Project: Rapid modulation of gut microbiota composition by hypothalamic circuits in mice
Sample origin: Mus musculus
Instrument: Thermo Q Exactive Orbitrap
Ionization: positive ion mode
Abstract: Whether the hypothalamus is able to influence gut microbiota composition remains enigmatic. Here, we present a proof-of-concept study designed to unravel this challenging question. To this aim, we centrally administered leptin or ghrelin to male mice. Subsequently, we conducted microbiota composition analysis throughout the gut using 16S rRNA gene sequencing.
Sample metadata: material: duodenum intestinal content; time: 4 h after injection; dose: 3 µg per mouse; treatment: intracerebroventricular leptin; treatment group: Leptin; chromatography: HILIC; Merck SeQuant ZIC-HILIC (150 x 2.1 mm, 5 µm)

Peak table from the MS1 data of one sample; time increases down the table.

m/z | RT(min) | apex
197.0006 | 8.72 | 1.1e5
124.0757 | 8.72 | 7.3e4
173.1283 | 8.77 | 1.6e6
90.0549 | 8.77 | 1.5e6
403.2543 | 8.77 | 8.4e5
302.1494 | 8.77 | 7.9e5
345.2128 | 8.77 | 7.6e5
717.5889 | 8.77 | 6.7e5
300.1913 | 8.77 | 5.9e5
184.0722 | 8.77 | 5.8e5
184.0644 | 8.77 | 3.5e5
231.1701 | 8.77 | 1.5e5
719.5684 | 8.83 | 5.0e5
130.1086 | 8.83 | 4.9e5
235.1107 | 8.83 | 4.4e5
150.0773 | 8.83 | 4.2e5
415.2544 | 8.83 | 4.2e5
147.1146 | 8.83 | 3.1e5
371.2282 | 8.83 | 2.7e5
155.1179 | 8.83 | 2.0e5
85.0671 | 8.83 | 1.2e5
372.3100 | 8.83 | 1.1e5
878.5298 | 8.83 | 8.9e4
144.0808 | 8.88 | 8.5e5
118.0651 | 8.88 | 6.4e5
88.0756 | 8.88 | 3.6e5
560.3071 | 8.88 | 1.1e5
69.0448 | 8.88 | 8.9e4
141.1133 | 8.94 | 7.2e5
83.0635 | 8.94 | 7.0e5
346.1969 | 8.94 | 4.5e5
132.1381 | 8.94 | 3.9e5
417.2339 | 8.94 | 3.8e5
114.0549 | 8.94 | 3.7e5
112.0756 | 8.94 | 2.7e5
186.1124 | 8.94 | 2.7e5
391.2008 | 8.94 | 2.5e5
306.1480 | 8.94 | 1.8e5
359.1032 | 8.94 | 1.6e5
70.0651 | 8.94 | 1.0e5
170.0810 | 8.94 | 8.0e4
176.1280 | 8.99 | 4.4e5
171.1127 | 8.99 | 2.7e5
616.2845 | 8.99 | 2.0e5
233.1494 | 9.05 | 1.7e6
82.0481 | 9.05 | 7.9e5
659.3394 | 9.05 | 2.8e5
90.0939 | 9.05 | 7.0e4
218.1386 | 9.05 | 6.5e4
130.5333 | 9.05 | 4.5e4
518.3235 | 9.10 | 1.2e6
276.1340 | 9.10 | 5.4e5
113.0709 | 9.10 | 2.7e5
433.2659 | 9.10 | 2.2e5
151.0865 | 9.10 | 1.1e5
95.0629 | 9.10 | 5.4e4
136.0757 | 9.10 | 5.2e4
158.0678 | 9.15 | 1.5e6
155.0686 | 9.15 | 1.4e6
104.0528 | 9.15 | 1.2e6
151.0579 | 9.15 | 1.2e6
468.3081 | 9.15 | 9.8e5
83.0577 | 9.15 | 7.2e5
102.0549 | 9.15 | 6.7e5
151.0553 | 9.15 | 4.0e5
109.0633 | 9.15 | 3.6e5
512.3073 | 9.15 | 2.8e5
147.0764 | 9.15 | 2.5e5
350.1737 | 9.15 | 2.5e5
83.0686 | 9.15 | 9.8e4
125.1073 | 9.15 | 5.6e4
177.0433 | 9.21 | 8.3e5
179.0404 | 9.21 | 7.7e5
713.0661 | 9.21 | 5.6e5
711.0694 | 9.21 | 5.0e5
715.0631 | 9.21 | 4.4e5
338.0499 | 9.21 | 3.5e5
181.0374 | 9.21 | 2.6e5
709.0712 | 9.21 | 2.6e5
130.0611 | 9.21 | 1.8e5
506.3606 | 9.21 | 1.5e5
109.0716 | 9.21 | 5.1e4
267.1336 | 9.26 | 9.3e5
198.0971 | 9.26 | 8.1e5
274.1758 | 9.26 | 6.3e5
120.0967 | 9.26 | 5.1e5
331.1970 | 9.26 | 3.5e5
83.0802 | 9.26 | 2.8e5
250.1282 | 9.26 | 2.0e5
474.2912 | 9.26 | 1.3e5
358.1967 | 9.26 | 1.3e5
194.0480 | 9.26 | 1.1e5
489.2711 | 9.26 | 1.0e5
516.3009 | 9.26 | 7.8e4
169.0970 | 9.26 | 7.2e4
286.1757 | 9.32 | 8.4e5
297.1440 | 9.32 | 6.4e5
470.3334 | 9.32 | 4.4e5
344.1634 | 9.32 | 4.1e5
546.2920 | 9.32 | 3.3e5
